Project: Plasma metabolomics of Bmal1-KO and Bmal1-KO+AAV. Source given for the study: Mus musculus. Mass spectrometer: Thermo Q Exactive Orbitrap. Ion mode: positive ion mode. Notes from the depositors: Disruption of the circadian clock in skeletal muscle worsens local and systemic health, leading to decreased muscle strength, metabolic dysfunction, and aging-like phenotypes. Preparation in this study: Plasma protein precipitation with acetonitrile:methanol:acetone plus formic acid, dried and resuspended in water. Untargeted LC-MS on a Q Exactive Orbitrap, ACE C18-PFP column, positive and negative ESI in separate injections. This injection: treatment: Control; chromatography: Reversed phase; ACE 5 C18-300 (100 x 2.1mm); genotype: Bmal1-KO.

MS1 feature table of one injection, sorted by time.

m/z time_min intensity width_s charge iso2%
462.778 0.72 4.4e5 2 - -
542.745 0.72 3.5e5 2 - -
644.684 0.72 3.2e5 1 - -
600.703 0.72 2.7e5 1 - -
584.729 0.72 2.7e5 1 - -
588.724 0.72 2.7e5 1 - -
604.699 0.72 2.6e5 2 - -
546.740 0.72 2.5e5 2 - -
728.648 0.72 2.2e5 1 - -
672.685 0.72 2.1e5 1 - -
560.715 0.72 2.0e5 2 - -
646.682 0.72 1.7e5 2 - -
730.640 0.72 1.7e5 1 - -
702.643 0.72 1.7e5 1 - -
642.687 0.72 1.7e5 1 - -
788.600 0.72 1.6e5 1 - -
562.714 0.72 1.4e5 1 - -
762.597 0.72 1.4e5 1 - -
580.692 0.72 1.3e5 1 - -
668.691 0.72 1.2e5 1 - -
686.663 0.72 1.2e5 1 - -
744.624 0.72 1.2e5 1 - -
394.791 0.72 8.7e5 2 - -
518.740 0.72 7.1e5 2 - -
534.714 0.72 6.1e5 2 - -
474.758 0.72 6.0e5 2 - -
434.771 0.72 4.7e5 2 - -
536.711 0.72 4.4e5 2 - -
520.737 0.72 4.2e5 2 - -
432.774 0.72 4.1e5 2 - -
594.670 0.72 4.0e5 2 - -
576.697 0.72 4.0e5 2 - -
516.742 0.72 3.9e5 2 - -
578.695 0.72 3.7e5 2 - -
532.717 0.72 3.6e5 2 - -
652.627 0.72 2.7e5 1 - -
662.657 0.72 2.7e5 1 - -
660.659 0.72 2.7e5 1 - -
574.700 0.72 2.7e5 2 - -
636.653 0.72 2.5e5 1 - -
294.849 0.72 2.5e5 2 - -
494.727 0.72 2.3e5 2 - -
618.675 0.72 2.1e5 2 - -
676.634 0.72 1.9e5 1 - -
454.747 0.72 1.8e5 2 - -
704.638 0.72 1.7e5 1 - -
596.665 0.72 1.7e5 1 - -
720.615 0.72 1.6e5 1 - -
678.631 0.72 1.6e5 1 - -
736.589 0.72 1.6e5 1 - -
786.601 0.72 1.5e5 1 - -
538.707 0.72 1.5e5 1 - -
522.733 0.72 1.4e5 1 - -
620.674 0.72 1.4e5 1 - -
270.843 0.72 1.2e5 1 - -
760.602 0.72 1.2e5 1 - -
616.678 0.72 1.2e5 1 - -
268.846 0.72 1.0e6 2 - -
450.753 0.72 1.0e6 2 - -
164.909 0.72 6.4e5 2 - -
452.750 0.72 6.2e5 2 - -
448.755 0.72 5.9e5 2 - -
508.711 0.72 5.8e5 2 - -
364.786 0.72 5.6e5 2 - -
592.672 0.72 4.4e5 2 - -
510.708 0.72 4.1e5 2 - -
566.668 0.72 3.8e5 2 - -
650.630 0.72 3.1e5 2 - -
308.825 0.72 3.1e5 2 - -
568.666 0.72 3.1e5 2 - -
550.688 0.72 2.9e5 2 - -
193.034 0.72 2.8e5 1 - -
634.654 0.72 2.5e5 2 - -
412.761 0.72 2.4e5 2 - -
552.685 0.72 2.2e5 2 - -
590.674 0.72 2.1e5 2 - -
396.786 0.72 1.9e5 2 - -
180.883 0.72 1.8e5 2 - -
778.572 0.72 1.8e5 1 - -
694.609 0.72 1.7e5 1 - -
692.613 0.72 1.6e5 1 - -
734.592 0.72 1.3e5 1 - -
752.567 0.72 1.3e5 1 - -
770.540 0.72 1.1e5 1 - -
410.765 0.73 9.3e5 2 - -
380.768 0.73 7.5e5 2 - -
384.762 0.73 7.3e5 2 - -
326.804 0.73 6.8e5 2 - -
468.724 0.73 6.2e5 2 - -
366.784 0.73 6.2e5 2 - -
442.720 0.73 5.8e5 2 - -
526.683 0.73 5.7e5 2 - -
306.828 0.73 4.5e5 2 - -
492.729 0.73 3.4e5 2 - -
506.713 0.73 2.8e5 2 - -
386.759 0.73 2.6e5 2 - -
470.721 0.73 2.3e5 2 - -
528.679 0.73 2.3e5 1 - -
626.622 0.73 2.2e5 2 - -
512.704 0.73 1.9e5 2 - -
666.604 0.73 1.8e5 1 - -
718.619 0.73 1.8e5 1 - -
580.645 0.73 1.8e5 1 - -
328.801 0.73 1.8e5 2 - -
644.596 0.73 1.8e5 1 - -
570.662 0.73 1.7e5 1 - -
768.543 0.73 1.6e5 1 - -
612.641 0.73 1.2e5 1 - -
400.736 0.73 1.0e6 2 - -
466.727 0.73 9.7e5 2 - -
342.778 0.73 8.7e5 2 - -
424.742 0.73 7.8e5 2 - -
242.835 0.73 6.9e5 2 - -
120.003 0.73 6.0e5 2 - -
524.685 0.73 6.0e5 2 - -
464.730 0.73 5.6e5 2 - -
422.745 0.73 5.6e5 2 - -
482.701 0.73 5.1e5 1 - -
426.739 0.73 4.9e5 2 - -
284.001 0.73 4.3e5 1 - -
582.644 0.73 4.2e5 2 - -
484.698 0.73 3.9e5 1 - -
135.977 0.73 3.6e5 1 - -
351.988 0.73 3.5e5 1 - -
522.687 0.73 3.4e5 2 - -
600.615 0.73 3.3e5 1 - -
336.014 0.73 2.9e5 1 - -
608.645 0.73 2.9e5 2 - -
610.644 0.73 2.7e5 2 - -
476.666 0.73 2.6e5 1 - -
166.906 0.73 2.6e5 2 - -
490.732 0.73 2.4e5 2 - -
344.775 0.73 2.3e5 1 - -
624.624 0.73 2.3e5 1 - -
640.601 0.73 2.1e5 1 - -
668.601 0.73 2.0e5 1 - -
496.682 0.73 1.9e5 2 - -
726.558 0.73 1.8e5 1 - -
548.690 0.73 1.8e5 2 - -
486.694 0.73 1.6e5 1 - -
614.594 0.73 1.4e5 1 - -
784.518 0.73 1.3e5 1 - -
728.556 0.73 1.3e5 1 - -
628.619 0.73 1.3e5 1 - -
834.443 0.73 1.3e5 1 - -
682.579 0.73 1.2e5 1 - -
654.626 0.73 1.2e5 1 - -
794.544 0.73 1.2e5 1 - -
674.548 0.73 1.1e5 1 - -
714.532 0.73 1.1e5 1 - -
201.933 0.73 1.1e6 1 - -
298.796 0.73 9.7e5 2 - -
284.820 0.73 9.3e5 2 - -
296.799 0.73 8.9e5 2 - -
396.742 0.73 8.8e5 2 - -
414.713 0.73 8.3e5 2 - -
458.695 0.73 7.4e5 2 - -
356.755 0.73 6.8e5 2 - -
100.917 0.73 6.5e5 2 - -
354.758 0.73 5.0e5 2 - -
412.716 0.73 4.8e5 2 - -
584.641 0.73 4.4e5 2 - -
474.669 0.73 4.4e5 2 - -
498.681 0.73 4.2e5 2 - -
438.726 0.73 4.0e5 2 - -
500.678 0.73 3.9e5 2 - -
300.794 0.73 3.8e5 2 - -
540.659 0.73 3.8e5 1 - -
251.030 0.73 3.7e5 1 - -
358.752 0.73 3.7e5 2 - -
402.733 0.73 3.6e5 2 - -
192.998 0.73 3.2e5 2 - -
598.618 0.73 3.1e5 1 - -
542.656 0.73 3.1e5 1 - -
165.987 0.73 3.1e5 2 - -
480.704 0.73 3.1e5 2 - -
268.027 0.73 3.0e5 1 - -
233.986 0.73 2.9e5 1 - -
642.598 0.73 2.6e5 1 - -
586.637 0.73 2.5e5 1 - -
470.675 0.73 2.5e5 1 - -
444.718 0.73 2.5e5 2 - -
151.951 0.73 2.4e5 1 - -
203.931 0.73 2.2e5 1 - -
299.975 0.73 2.1e5 1 - -
538.662 0.73 1.9e5 1 - -
710.585 0.73 1.9e5 2 - -
684.577 0.73 1.9e5 1 - -
602.612 0.73 1.8e5 1 - -
564.671 0.73 1.8e5 1 - -
84.912 0.73 1.8e5 2 - -
502.674 0.73 1.8e5 2 - -
700.555 0.73 1.8e5 1 - -
658.573 0.73 1.7e5 1 - -
708.590 0.73 1.6e5 1 - -
544.653 0.73 1.6e5 1 - -
716.530 0.73 1.5e5 1 - -
181.961 0.73 1.5e5 1 - -
818.468 0.73 1.4e5 1 - -
618.590 0.73 1.4e5 1 - -
698.557 0.73 1.4e5 1 - -
656.574 0.73 1.4e5 1 - -
660.569 0.73 1.3e5 1 - -
79.990 0.73 1.3e5 3 - -
702.553 0.73 1.2e5 1 - -
456.698 0.74 8.9e5 2 - -
228.812 0.74 7.8e5 3 - -
440.723 0.74 7.2e5 2 - -
416.710 0.74 6.9e5 1 - -
472.672 0.74 5.3e5 1 - -
514.656 0.74 4.8e5 1 - -
454.701 0.74 4.7e5 2 - -
516.653 0.74 4.3e5 2 - -
232.807 0.74 3.6e5 3 - -
246.783 0.74 3.6e5 2 - -
460.692 0.74 3.5e5 2 - -
530.630 0.74 3.1e5 1 - -
244.786 0.74 2.9e5 2 - -
532.628 0.74 2.9e5 1 - -
574.612 0.74 2.9e5 2 - -
518.650 0.74 2.6e5 1 - -
572.615 0.74 2.6e5 2 - -
590.586 0.74 2.5e5 1 - -
556.638 0.74 2.4e5 2 - -
558.635 0.74 2.3e5 2 - -
418.708 0.74 2.3e5 1 - -
576.608 0.74 2.2e5 1 - -
588.587 0.74 2.1e5 1 - -
616.592 0.74 2.1e5 1 - -
534.625 0.74 2.1e5 1 - -
512.659 0.74 2.1e5 2 - -
632.570 0.74 2.0e5 1 - -
592.583 0.74 1.7e5 1 - -
560.632 0.74 1.6e5 1 - -
630.572 0.74 1.4e5 1 - -
528.633 0.74 1.3e5 1 - -
248.781 0.74 1.2e5 1 - -
230.809 0.74 8.0e5 3 - -
634.566 0.74 1.5e5 1 - -
648.544 0.74 1.5e5 1 - -
646.545 0.74 1.3e5 1 - -
664.520 0.74 1.3e5 1 - -
304.742 0.74 4.9e5 2 - -
302.744 0.74 3.5e5 2 - -
174.848 0.74 3.4e5 3 - -
306.739 0.74 3.4e5 2 - -
548.607 0.74 3.3e5 1 - -
292.762 0.74 2.9e5 2 - -
480.615 0.74 2.7e5 1 - -
606.565 0.74 2.6e5 1 - -
362.700 0.74 2.5e5 1 - -
680.498 0.74 2.3e5 1 - -
482.611 0.74 2.0e5 1 - -
604.566 0.74 1.7e5 1 - -
410.676 0.74 1.7e5 1 - -
316.775 0.75 1.1e6 1 - -
328.755 0.75 1.1e6 2 - -
386.713 0.75 1.0e6 1 - -
430.695 0.75 9.8e5 1 - -
406.681 0.75 9.8e5 1 - -
432.692 0.75 9.4e5 1 - -
464.640 0.75 9.0e5 1 - -
506.625 0.75 8.4e5 1 - -
462.643 0.75 8.4e5 1 - -
450.663 0.75 7.7e5 1 - -
504.627 0.75 7.6e5 1 - -
142.900 0.75 7.6e5 3 - -
392.705 0.75 7.3e5 1 - -
109.076 0.75 7.2e5 1 - -
106.050 0.75 6.9e5 2 - -
370.739 0.75 6.8e5 1 - -
346.726 0.75 6.7e5 2 - -
260.814 0.75 6.5e5 2 - -
276.788 0.75 6.3e5 2 - -
522.599 0.75 6.0e5 1 - -
402.687 0.75 5.9e5 1 - -
444.672 0.75 5.9e5 1 - -
564.583 0.75 5.7e5 1 - -
508.622 0.75 5.6e5 1 - -
488.653 0.75 5.4e5 1 - -
434.689 0.75 5.2e5 1 - -
490.650 0.75 5.2e5 1 - -
128.032 0.75 5.1e5 1 - -
408.679 0.75 5.0e5 1 - -
520.602 0.75 5.0e5 1 - -
348.723 0.75 4.8e5 2 - -
376.731 0.75 4.6e5 1 - -
566.580 0.75 4.6e5 1 - -
76.040 0.75 4.6e5 1 - -
466.638 0.75 4.4e5 1 - -
580.557 0.75 4.4e5 1 - -
562.585 0.75 4.2e5 1 - -
524.596 0.75 4.1e5 1 - -
334.746 0.75 4.0e5 2 - -
622.542 0.75 4.0e5 1 - -
428.696 0.75 3.9e5 1 - -
344.728 0.75 3.9e5 2 - -
582.554 0.75 3.9e5 1 - -
420.658 0.75 3.9e5 1 - -
460.646 0.75 3.9e5 1 - -
578.560 0.75 3.8e5 1 - -
422.655 0.75 3.7e5 1 - -
318.773 0.75 3.5e5 1 - -
624.538 0.75 3.4e5 1 - -
640.513 0.75 3.3e5 1 - -
502.631 0.75 3.2e5 2 - -
638.515 0.75 3.1e5 1 - -
492.647 0.75 3.0e5 1 - -
814.388 0.75 3.0e5 1 - -
812.390 0.75 3.0e5 1 - -
798.413 0.75 3.0e5 1 - -
452.660 0.75 2.7e5 1 - -
510.618 0.75 2.6e5 1 - -
546.610 0.75 2.5e5 2 - -
568.578 0.75 2.5e5 1 - -
550.604 0.75 2.4e5 1 - -
538.573 0.75 2.4e5 1 - -
478.617 0.75 2.4e5 1 - -
636.517 0.75 2.3e5 1 - -
608.562 0.75 2.3e5 1 - -
620.544 0.75 2.3e5 1 - -
796.415 0.75 2.3e5 1 - -
816.385 0.75 2.2e5 1 - -
626.536 0.75 2.0e5 1 - -
830.359 0.75 2.0e5 1 - -
800.410 0.75 1.9e5 1 - -
486.656 0.75 1.9e5 1 - -
518.605 0.75 1.9e5 1 - -
540.569 0.75 1.8e5 1 - -
145.984 0.75 1.8e5 2 - -
394.702 0.75 1.8e5 1 - -
350.720 0.75 1.8e5 1 - -
598.526 0.75 1.7e5 1 - -
536.575 0.75 1.7e5 1 - -
560.589 0.75 1.7e5 1 - -
424.652 0.75 1.7e5 1 - -
468.634 0.75 1.7e5 1 - -
418.661 0.75 1.6e5 1 - -
436.686 0.75 1.5e5 1 - -
257.998 0.75 1.5e5 1 - -
186.828 0.75 1.5e5 2 - -
360.702 0.75 1.3e5 1 - -
377.805 0.75 1.3e5 1 - -
519.733 0.75 1.2e5 1 - -
537.703 0.75 1.2e5 1 - -
187.937 0.75 1.1e5 1 - -
216.833 0.75 1.0e6 3 - -
157.073 0.75 6.2e5 1 - -
150.013 0.75 6.0e5 2 - -
143.988 0.75 4.8e5 3 - -
112.087 0.75 4.3e5 1 - -
303.873 0.75 4.3e5 2 - -
171.016 0.75 3.8e5 1 - -
158.874 0.75 3.3e5 3 - -
133.097 0.75 2.7e5 1 - -
403.816 0.75 2.5e5 1 - -
401.818 0.75 2.4e5 1 - -
82.052 0.75 2.3e5 1 - -
461.774 0.75 2.0e5 1 - -
189.935 0.75 1.6e5 1 - -
479.745 0.75 1.6e5 1 - -
317.849 0.75 1.5e5 1 - -
237.973 0.75 1.4e5 2 - -
129.102 0.75 1.4e5 1 - -
421.787 0.75 1.4e5 1 - -
459.776 0.75 1.2e5 1 - -
463.770 0.75 1.2e5 1 - -
70.065 0.75 1.2e5 2 - -
191.138 0.75 8.3e5 1 - -
224.112 0.75 7.8e5 1 - -
494.841 0.75 7.6e5 1 - -
134.018 0.75 7.3e5 1 - -
287.898 0.75 6.3e5 2 - -
510.815 0.75 5.6e5 1 - -
301.876 0.75 5.6e5 2 - -
492.843 0.75 4.9e5 1 - -
229.940 0.75 4.0e5 2 - -
343.861 0.75 3.9e5 1 - -
129.138 0.75 3.7e5 1 - -
361.831 0.75 3.7e5 2 - -
359.834 0.75 3.7e5 2 - -
176.115 0.75 3.6e5 2 - -
512.812 0.75 3.3e5 1 - -
162.125 0.75 3.2e5 1 - -
177.024 0.75 3.0e5 2 - -
396.895 0.75 2.9e5 1 - -
226.127 0.75 2.9e5 1 - -
508.818 0.75 2.6e5 1 - -
477.749 0.75 2.5e5 1 - -
419.790 0.75 2.5e5 1 - -
149.993 0.75 2.4e5 1 - -
417.793 0.75 2.3e5 1 - -
112.037 0.75 2.1e5 1 - -
363.828 0.75 1.8e5 1 - -
259.891 0.75 1.6e5 1 - -
475.751 0.75 1.4e5 1 - -
285.902 0.76 8.8e5 2 - -
155.042 0.76 8.4e5 2 - -
243.918 0.76 7.4e5 2 - -
163.978 0.76 7.0e5 2 - -
